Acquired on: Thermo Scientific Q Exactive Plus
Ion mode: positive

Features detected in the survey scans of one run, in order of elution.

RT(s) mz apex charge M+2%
384 371.1272 6.3e5 1 -
386 279.1705 5.8e5 1 -
387 385.2433 5.1e5 1 -
388 402.2699 3.4e6 1 3
388 126.0914 1.0e6 1 -
388 84.0810 1.0e6 - -
388 536.3275 8.8e5 1 5
388 358.2437 6.9e5 1 -
389 224.1340 5.5e5 2 -
389 504.3376 2.3e6 1 4
389 113.9638 1.3e6 1 -
389 312.2018 6.8e5 1 -
389 481.2619 6.8e5 1 -
389 386.2021 5.9e5 1 -
389 455.2486 5.4e5 1 -
390 355.1963 1.3e6 1 -
390 328.2331 6.6e5 1 -
390 332.2181 5.4e5 1 -
390 400.2543 4.7e5 1 -
392 120.0445 5.1e5 1 -
393 332.2070 6.5e5 1 -
394 143.0704 8.3e5 1 -
394 115.0754 5.4e5 - -
395 342.2124 8.2e5 1 -
396 302.2076 5.3e5 1 -
397 473.2594 1.0e6 1 5
397 504.2650 8.4e5 1 -
397 518.3171 6.8e5 1 -
398 224.1340 4.5e5 2 -
401 269.1749 7.1e5 1 -
402 580.3540 7.3e5 1 6
403 279.1704 2.8e6 1 -
405 446.2960 2.7e6 1 4
405 548.3637 2.6e6 1 5
405 525.2880 8.4e5 1 -
405 562.3433 4.5e5 - -
406 499.2747 4.7e5 1 -
407 232.1183 4.6e5 1 -
408 252.0869 5.8e5 1 -
409 402.2699 5.3e5 1 -
409 165.0549 1.6e6 1 -
409 147.0442 1.1e6 1 -
411 372.2594 7.2e5 1 -
411 316.2234 4.9e5 1 -
412 399.2227 9.9e5 1 -
412 430.2285 6.0e5 1 -
413 517.2855 8.8e5 1 -
413 548.2912 7.9e5 1 5
415 182.0813 8.5e5 1 -
415 164.0708 4.9e5 1 -
415 281.1961 4.7e5 1 -
417 624.3802 5.6e5 1 8
417 386.2386 8.0e5 1 -
417 312.1655 5.7e5 1 -
418 229.6199 5.3e5 2 -
419 592.3901 1.4e6 1 5
419 569.3142 6.0e5 1 -
419 274.1701 5.5e5 2 -
421 490.3221 1.7e6 1 4
422 118.0863 2.2e6 - -
422 111.0805 1.0e6 1 -
422 115.0947 9.9e5 1 -
422 171.1018 4.7e5 1 -
423 303.1706 7.1e5 1 -
425 118.0862 2.2e6 - -
426 199.1078 6.2e5 - -
427 446.2960 4.7e5 1 -
428 561.3119 7.3e5 - -
428 668.4064 4.6e5 1 9
428 592.3177 8.2e5 1 6
428 343.2203 5.5e5 2 -
428 313.1548 4.8e5 1 -
430 416.2854 6.7e5 1 -
430 252.1432 5.5e5 2 -
431 280.1658 1.1e6 1 -
431 257.0898 9.8e5 1 -
431 443.2487 9.2e5 1 -
432 474.2543 6.2e5 1 -
433 313.2096 3.6e6 2 -
433 636.4163 1.1e6 1 8
433 613.3404 5.3e5 1 -
434 312.2170 2.5e6 1 9
434 433.2366 1.7e6 1 -
434 113.9638 1.4e6 - -
434 210.1126 1.1e6 1 -
434 193.0496 8.1e5 1 -
434 255.0864 6.1e5 1 -
436 534.3480 1.2e6 1 -
436 470.2608 4.5e5 1 -
437 430.2646 6.1e5 1 -
437 195.0652 2.4e6 1 -
437 177.0547 1.4e6 1 -
437 113.9638 1.3e6 - -
438 320.1992 8.1e5 2 -
438 311.6859 6.0e5 2 -
438 200.1281 5.7e5 1 -
438 303.1721 4.8e5 2 -
439 307.1654 1.2e6 1 -
440 365.2332 8.5e5 2 -
441 605.3378 6.3e5 1 7
